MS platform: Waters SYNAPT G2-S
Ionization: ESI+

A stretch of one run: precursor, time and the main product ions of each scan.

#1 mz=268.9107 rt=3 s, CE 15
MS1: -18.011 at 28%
**major (over 50%)** 210.883
**moderate (10 to 50%)** 124.038,132.904,133.911,142.871,144.867,150.916,164.805,166.934,169.908,177.909,184.942,192.869,197.149,208.904,211.817,232.055,265.798

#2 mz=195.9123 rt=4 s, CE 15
**major (over 50%)** 118.920,133.077,136.932
**moderate (10 to 50%)** 113.965

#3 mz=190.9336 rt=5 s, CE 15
**major (over 50%)** 111.011,118.918,134.942,134.947,135.045,153.016
**moderate (10 to 50%)** 150.915,151.088

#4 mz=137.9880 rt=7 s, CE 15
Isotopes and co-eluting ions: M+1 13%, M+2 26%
**major (over 50%)** 104.205,106.649,110.861,132.423

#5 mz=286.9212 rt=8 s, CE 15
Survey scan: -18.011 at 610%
**major (over 50%)** 209.874
**moderate (10 to 50%)** 210.874,227.887,245.896,250.900
**minor (up to 10%)** 101.900,133.156,171.862,175.862,190.875,192.869,194.871,211.874,228.896,228.989,247.888,252.900,280.773

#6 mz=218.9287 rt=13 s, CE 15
**major (over 50%)** 115.055,151.922,168.927
**moderate (10 to 50%)** 116.931,116.984,118.922,133.912,138.938,148.912,162.938,163.926,170.928,202.078

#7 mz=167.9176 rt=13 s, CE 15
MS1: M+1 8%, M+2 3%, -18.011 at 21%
**major (over 50%)** 116.062
**moderate (10 to 50%)** 114.017

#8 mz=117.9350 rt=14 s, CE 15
**major (over 50%)** 118.087

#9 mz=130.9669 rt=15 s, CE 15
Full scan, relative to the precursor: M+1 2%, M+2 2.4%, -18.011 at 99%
**major (over 50%)** 101.504,104.063,104.934,113.735,123.465
**moderate (10 to 50%)** 101.714,109.433,124.266

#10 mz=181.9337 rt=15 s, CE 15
**major (over 50%)** 100.958,139.989
**moderate (10 to 50%)** 114.070,116.970,122.963

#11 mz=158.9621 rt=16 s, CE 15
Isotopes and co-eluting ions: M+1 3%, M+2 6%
**major (over 50%)** 129.070,133.065,138.955
**moderate (10 to 50%)** 134.065

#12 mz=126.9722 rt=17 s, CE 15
**major (over 50%)** 114.688

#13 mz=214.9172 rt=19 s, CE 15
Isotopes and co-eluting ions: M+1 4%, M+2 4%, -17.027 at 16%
**major (over 50%)** 115.963,118.921
**moderate (10 to 50%)** 114.969,116.932,133.913,140.917,150.908,203.139

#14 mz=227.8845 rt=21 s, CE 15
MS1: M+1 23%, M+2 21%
**major (over 50%)** 132.904,167.920
**moderate (10 to 50%)** 133.904,133.911,134.902,145.948,148.920,149.874,149.904,149.911,150.913,151.895,151.907,151.916,168.923,169.925,174.101,185.928

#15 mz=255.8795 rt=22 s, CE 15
**major (over 50%)** 133.913,139.865,140.917,149.906,150.916,177.905,198.933
**moderate (10 to 50%)** 132.910,134.900,140.068,140.074,151.920,155.856,166.936,178.903,188.117,216.937,224.810

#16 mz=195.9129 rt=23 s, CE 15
**major (over 50%)** 104.959,115.963,118.920,119.070,119.092,120.952,129.157,136.932,138.950,138.967,142.979,147.154,149.908,151.933,167.926,178.917,191.776

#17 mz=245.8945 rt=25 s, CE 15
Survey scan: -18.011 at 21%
**major (over 50%)** 130.907,132.904,150.916,205.840
**moderate (10 to 50%)** 144.865,144.870,148.914,149.156,149.901,149.905,149.911,149.922,150.185,167.919,168.925,170.869,212.950,225.082

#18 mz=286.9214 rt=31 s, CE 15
**major (over 50%)** 184.905,209.873
**moderate (10 to 50%)** 111.960,129.923,130.971,140.918,154.964,155.911,183.872,183.917,186.896,202.917,217.880,227.929,230.912,248.925,265.878,266.776

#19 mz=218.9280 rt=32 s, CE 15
**major (over 50%)** 110.071,110.962,136.026,136.930,141.973,155.919,177.965,182.965,183.968,186.957
**moderate (10 to 50%)** 111.931,112.955,138.969,140.919,151.919,174.943,180.967,199.008

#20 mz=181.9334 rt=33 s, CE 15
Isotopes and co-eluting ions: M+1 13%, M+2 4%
**major (over 50%)** 108.960,115.007,116.991,128.073,142.950
**moderate (10 to 50%)** 100.978,126.976,137.107,138.935,162.028,173.056,174.208

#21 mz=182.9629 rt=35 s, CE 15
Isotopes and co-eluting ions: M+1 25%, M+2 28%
**major (over 50%)** 100.976,108.963,109.017,112.922,114.955,124.942,126.974
**moderate (10 to 50%)** 102.974,107.947,109.964,110.043,114.960,119.027,119.060,122.908,136.037,145.984,182.966

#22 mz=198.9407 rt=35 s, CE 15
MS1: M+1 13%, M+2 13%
**major (over 50%)** 108.962,126.974,140.919
**moderate (10 to 50%)** 110.964,112.924,117.994,124.940,125.943,126.970,127.974,136.925,141.016,151.914,154.971,157.078,158.930,183.961,194.894

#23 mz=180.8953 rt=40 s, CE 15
**major (over 50%)** 103.011
**moderate (10 to 50%)** 143.089,164.068

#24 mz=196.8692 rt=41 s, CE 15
**major (over 50%)** 155.053,158.069,170.056
**moderate (10 to 50%)** 120.952

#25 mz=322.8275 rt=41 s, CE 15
**major (over 50%)** 124.061,128.002,132.989,136.048,154.046,176.013,192.016,217.096
**moderate (10 to 50%)** 120.033,130.085,152.015,164.930,165.053,175.045,193.083,198.017

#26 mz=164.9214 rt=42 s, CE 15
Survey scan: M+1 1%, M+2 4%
**major (over 50%)** 100.113,102.292,126.104

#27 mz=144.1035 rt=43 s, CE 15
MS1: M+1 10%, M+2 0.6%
**major (over 50%)** 144.103
**minor (up to 10%)** 102.056

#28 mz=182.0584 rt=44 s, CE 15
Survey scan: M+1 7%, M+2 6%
**major (over 50%)** 108.047,144.100,182.057
**moderate (10 to 50%)** 120.982,138.054,143.030,144.005,156.104,165.063

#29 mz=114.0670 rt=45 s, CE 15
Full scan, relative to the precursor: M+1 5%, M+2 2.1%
**major (over 50%)** 114.067

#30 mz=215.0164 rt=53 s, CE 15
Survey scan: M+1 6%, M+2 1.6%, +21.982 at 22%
**major (over 50%)** 118.921,136.930,139.002
**moderate (10 to 50%)** 112.086,114.073,118.925,124.040,125.084,129.037,140.008,144.102,158.083,158.094,170.060,170.071,198.111,199.090,200.091

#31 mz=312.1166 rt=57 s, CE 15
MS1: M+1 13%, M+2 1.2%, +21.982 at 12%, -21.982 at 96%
**major (over 50%)** 121.065,213.050,312.115
**moderate (10 to 50%)** 101.979,110.071,114.945,140.956,140.987,152.032,152.953,153.110,189.050,194.096,197.090,201.152,217.038,226.121,241.914

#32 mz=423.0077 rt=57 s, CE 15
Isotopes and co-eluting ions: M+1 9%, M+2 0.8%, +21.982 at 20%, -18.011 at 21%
**major (over 50%)** 124.992
**moderate (10 to 50%)** 136.932,168.982,186.992
**minor (up to 10%)** 128.985,140.018,142.033,147.983,178.000,231.032,231.071,247.108,258.996,275.013,279.058,328.085,328.958,346.835

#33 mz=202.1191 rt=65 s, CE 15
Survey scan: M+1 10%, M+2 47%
**major (over 50%)** 103.058,130.086,145.969,157.073,176.076
**moderate (10 to 50%)** 102.942,111.057,128.019,128.898,130.067,153.911,158.063,162.111,176.086,184.139,188.086,188.093,194.019

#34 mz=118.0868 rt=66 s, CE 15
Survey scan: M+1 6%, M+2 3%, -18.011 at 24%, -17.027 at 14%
**major (over 50%)** 107.072

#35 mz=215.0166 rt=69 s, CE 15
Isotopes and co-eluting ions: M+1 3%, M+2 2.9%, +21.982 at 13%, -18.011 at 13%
**major (over 50%)** 109.078,118.921,138.055
**moderate (10 to 50%)** 113.073,113.963,119.047,122.093,122.913,136.080,136.932,140.925,145.078,150.104,153.024,159.057,169.132,175.144,184.077

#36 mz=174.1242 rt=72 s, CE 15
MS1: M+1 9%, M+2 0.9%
**major (over 50%)** 118.923,133.078,134.075,148.967,149.062,163.062
**moderate (10 to 50%)** 133.030,143.074

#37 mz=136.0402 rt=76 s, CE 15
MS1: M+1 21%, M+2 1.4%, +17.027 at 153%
**major (over 50%)** 118.067
**moderate (10 to 50%)** 122.410,127.172

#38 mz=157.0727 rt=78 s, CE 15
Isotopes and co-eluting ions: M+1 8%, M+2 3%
**major (over 50%)** 115.054,130.063,138.132,144.077
**moderate (10 to 50%)** 140.988

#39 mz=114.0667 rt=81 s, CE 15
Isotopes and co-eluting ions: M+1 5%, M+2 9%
**major (over 50%)** 114.066

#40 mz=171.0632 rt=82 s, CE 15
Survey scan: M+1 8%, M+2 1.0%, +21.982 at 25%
**major (over 50%)** 109.078,146.062
**moderate (10 to 50%)** 100.931,102.047,125.071,130.064,132.048,143.049,147.091,158.063

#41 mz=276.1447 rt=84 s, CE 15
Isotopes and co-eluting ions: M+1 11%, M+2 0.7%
**major (over 50%)** 102.086,132.959,133.075,136.930,143.003,149.003,149.906,149.978,165.958,204.836,233.133,244.956,261.123
**moderate (10 to 50%)** 158.935,166.976,166.992,171.095,201.053

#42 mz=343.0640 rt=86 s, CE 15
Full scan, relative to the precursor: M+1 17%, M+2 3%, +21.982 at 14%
**major (over 50%)** 114.116,125.073,128.871,132.904,140.032,163.027,168.099,181.047,199.028,207.035,215.901,217.085,231.988,249.844,285.830,326.046,326.156,343.066

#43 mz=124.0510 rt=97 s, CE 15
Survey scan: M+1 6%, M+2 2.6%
**major (over 50%)** 109.042

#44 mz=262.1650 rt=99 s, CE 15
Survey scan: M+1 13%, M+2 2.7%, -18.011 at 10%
**major (over 50%)** 144.103,262.166
**moderate (10 to 50%)** 125.985,145.049,206.965
**minor (up to 10%)** 111.896,135.092,143.925,149.978,150.033,162.003,168.036,174.048,190.047,191.093,206.959,223.014,243.795

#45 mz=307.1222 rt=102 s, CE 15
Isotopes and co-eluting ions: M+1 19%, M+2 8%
**major (over 50%)** 122.072,164.082
**moderate (10 to 50%)** 109.989,144.047,145.041,153.999,155.125,166.085,167.059,206.008,206.964,209.874,213.050,220.976,221.986,242.132,252.029,267.970

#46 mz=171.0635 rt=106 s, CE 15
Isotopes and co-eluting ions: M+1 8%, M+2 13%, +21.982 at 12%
**major (over 50%)** 104.050,124.084,128.968,130.066,146.194,147.999,156.061,156.067
**moderate (10 to 50%)** 115.055,117.057,129.059,132.046,134.030,144.082,159.068

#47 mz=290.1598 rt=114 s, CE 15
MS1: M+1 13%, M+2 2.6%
**major (over 50%)** 103.055,107.049,131.052,132.046,136.076,137.059,142.085,146.059,158.063,160.078,162.097,184.074,231.083
**moderate (10 to 50%)** 109.066,136.073,144.051,160.993,232.083

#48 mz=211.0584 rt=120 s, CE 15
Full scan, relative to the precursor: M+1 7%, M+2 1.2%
**major (over 50%)** 126.067,139.038,196.060,211.058
**moderate (10 to 50%)** 112.045,121.076,123.043,128.072,131.061,134.087,136.077,137.046,147.092,148.115,149.107,152.070,154.062,177.106

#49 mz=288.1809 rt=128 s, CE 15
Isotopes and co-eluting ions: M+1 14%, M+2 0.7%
**major (over 50%)** 108.084,129.069,130.087,144.102,146.025,153.040,154.052,156.086,196.028,199.115,211.002,213.116,241.108,255.110,288.179
**moderate (10 to 50%)** 159.026,193.056,229.106

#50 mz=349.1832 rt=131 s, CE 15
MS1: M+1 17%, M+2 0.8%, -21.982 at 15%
**major (over 50%)** 110.060,110.070,118.068,129.072,131.076,158.096,188.111,189.993,212.080,241.089,256.097,256.112,259.108,276.084,305.091,349.181
**moderate (10 to 50%)** 161.047,272.203

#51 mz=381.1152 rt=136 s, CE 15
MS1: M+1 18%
**major (over 50%)** 207.101,290.081
**moderate (10 to 50%)** 110.071,121.064,159.120,167.052,167.077,174.060,177.091,179.083,203.038,204.103,242.042,247.069,267.101,273.077,291.055,365.312

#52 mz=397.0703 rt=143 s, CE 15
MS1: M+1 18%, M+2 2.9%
**major (over 50%)** 174.023,221.078
**moderate (10 to 50%)** 117.002,140.068,181.011,192.034,199.023,208.034,223.000,223.058,223.067,223.096,225.112,225.147,245.042,284.108,285.125
**minor (up to 10%)** 218.013

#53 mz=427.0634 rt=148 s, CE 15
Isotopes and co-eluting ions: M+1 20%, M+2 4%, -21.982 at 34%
**major (over 50%)** 251.161
**moderate (10 to 50%)** 110.073,121.000,138.093,179.988,189.995,226.047,233.080,233.119,250.152,251.126,253.105,253.144,257.090,294.017,342.206
**minor (up to 10%)** 245.100,255.062

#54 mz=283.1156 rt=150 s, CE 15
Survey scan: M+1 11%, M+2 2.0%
**major (over 50%)** 283.116
**minor (up to 10%)** 121.087,128.062,134.062,140.966,143.087,151.834,165.022,168.982,176.108,176.987,177.070,180.083,194.050,199.187,266.106,276.983,281.036

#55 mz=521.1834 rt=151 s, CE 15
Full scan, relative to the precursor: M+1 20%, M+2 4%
**major (over 50%)** 345.152
**moderate (10 to 50%)** 147.044,293.153,346.155,521.181
**minor (up to 10%)** 135.116,148.050,161.060,169.123,213.096,233.086,329.175,345.204,346.162,347.151,348.144,424.090,457.257

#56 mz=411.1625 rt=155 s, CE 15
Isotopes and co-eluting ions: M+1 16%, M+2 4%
**major (over 50%)** 153.023,230.012,235.095,235.130,241.072
**moderate (10 to 50%)** 150.103,158.977,161.095,169.100,171.033,176.077,179.036,186.023,187.027,213.764,225.005,236.140,241.081

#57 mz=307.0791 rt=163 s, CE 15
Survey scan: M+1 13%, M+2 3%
**major (over 50%)** 147.983,163.006
**moderate (10 to 50%)** 147.012,226.967
**minor (up to 10%)** 105.071,121.068,143.085,148.987,153.070,162.986,165.013,168.070,173.100,183.034,199.021,227.976,233.110,236.102

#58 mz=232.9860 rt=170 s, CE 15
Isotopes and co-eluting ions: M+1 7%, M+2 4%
**major (over 50%)** 130.067
**moderate (10 to 50%)** 105.896,128.066,131.068,133.063,150.914,180.930,180.962,200.883,201.919,230.280
**minor (up to 10%)** 102.139,105.039,151.005,176.016,200.140,227.067,230.993

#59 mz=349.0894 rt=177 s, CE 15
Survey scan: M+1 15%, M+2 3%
**major (over 50%)** 147.984,163.008
**moderate (10 to 50%)** 147.013,164.010,226.970,268.042
**minor (up to 10%)** 118.065,128.073,136.125,148.085,148.987,152.034,155.083,165.020,204.926,209.130,227.973,288.130

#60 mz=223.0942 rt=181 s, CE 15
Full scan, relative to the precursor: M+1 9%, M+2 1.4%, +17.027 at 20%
**major (over 50%)** 121.030
**moderate (10 to 50%)** 100.971,118.067,119.086,134.984,144.077,144.994,145.003,145.065,151.040,155.087,167.918,174.093,176.070,177.073,191.039,191.086,206.119

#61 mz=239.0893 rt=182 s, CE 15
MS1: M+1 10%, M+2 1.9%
**major (over 50%)** 105.071,107.051,117.060,119.085,128.071,131.085,133.101,139.913,147.120,148.127,159.113,185.131,193.782,198.952,210.826,216.063,219.162,239.087

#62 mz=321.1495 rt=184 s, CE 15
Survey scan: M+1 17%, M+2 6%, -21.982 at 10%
**major (over 50%)** 116.064,119.085,121.981,129.073,133.985,139.005,163.040,173.096,175.076,180.083,207.965,232.052,233.075,260.125,302.084,305.131,307.143,307.149

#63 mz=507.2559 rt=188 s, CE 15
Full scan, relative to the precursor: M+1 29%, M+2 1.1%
**major (over 50%)** 507.255
**moderate (10 to 50%)** 120.082,122.096,137.063,140.068,153.038,188.159,219.140,223.976,233.050,233.154,237.046,269.118,296.060,308.161,333.119,348.138,489.258

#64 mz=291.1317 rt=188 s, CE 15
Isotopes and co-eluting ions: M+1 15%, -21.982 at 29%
**major (over 50%)** 105.033,133.065,145.067,153.069,159.012,166.123,168.071,170.921,175.079,182.071,186.078,187.905,190.873,209.081
**moderate (10 to 50%)** 118.066,159.095,167.049,185.070

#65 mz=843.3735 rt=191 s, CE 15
**major (over 50%)** 843.375
**minor (up to 10%)** 115.086,383.131,491.108,737.651,746.621,774.583,794.405,797.099,829.081,832.366,835.360,836.387,836.627,839.123,839.616,839.855,841.828

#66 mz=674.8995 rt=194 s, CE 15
**major (over 50%)** 655.281
**moderate (10 to 50%)** 141.066,166.061,188.087,244.156,262.063,267.113,282.058,289.133,327.915,369.205,372.267,423.182,437.768,445.037,453.139,538.909,580.299

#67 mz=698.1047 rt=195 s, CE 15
**major (over 50%)** 120.081,632.479,639.290,692.504,693.115,698.099
**moderate (10 to 50%)** 130.067,186.202,192.780,229.023,451.272,533.576,584.216,676.503,678.514,688.895,692.699,692.716

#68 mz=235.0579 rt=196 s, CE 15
**major (over 50%)** 104.059,119.085,131.085,132.905,133.103,133.914,134.099,134.900,144.085,159.118,189.057,190.158
**moderate (10 to 50%)** 105.071,133.073,147.085,150.916,154.907,156.998

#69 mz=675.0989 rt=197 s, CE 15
**major (over 50%)** 198.037,235.028,242.077,274.995,290.100,320.291,326.868,379.095,422.851,475.937,501.112,637.205,645.283,669.703
**moderate (10 to 50%)** 345.221,437.385,616.308,653.675

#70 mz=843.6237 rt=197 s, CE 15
**major (over 50%)** 843.613,843.626
**moderate (10 to 50%)** 215.008,278.064,307.116,314.956,402.103,664.336,690.966,713.283,776.723,785.356,802.679,814.816,814.860,818.364,820.808,839.360

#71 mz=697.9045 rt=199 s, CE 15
**major (over 50%)** 120.081,136.077,217.032,299.174,362.099,652.492,672.887,675.691,688.814,689.302,692.308,692.716
**moderate (10 to 50%)** 160.095,275.006,482.988,615.632,666.623,683.910

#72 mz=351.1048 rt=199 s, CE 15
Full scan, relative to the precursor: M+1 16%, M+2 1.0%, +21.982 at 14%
**major (over 50%)** 183.080
**moderate (10 to 50%)** 165.070,184.086
**minor (up to 10%)** 129.067,129.072,132.046,155.086,163.981,166.061,166.073,168.057,187.042,202.033,204.063,210.076,240.106,283.067,351.107

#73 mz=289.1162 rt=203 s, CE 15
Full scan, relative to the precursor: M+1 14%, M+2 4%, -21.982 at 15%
**major (over 50%)** 152.889,201.100,229.046,289.120
**moderate (10 to 50%)** 120.977,121.066,126.040,130.065,130.080,148.820,158.069,159.093,173.100,183.016,212.872,229.872,247.105,274.941

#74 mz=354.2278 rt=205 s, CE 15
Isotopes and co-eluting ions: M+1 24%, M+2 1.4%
**major (over 50%)** 107.087,133.102,182.004,318.138,354.227
**moderate (10 to 50%)** 105.071,116.060,136.075,142.086,149.096,152.081,181.125,196.065,213.791,253.057,257.120,281.879,303.158
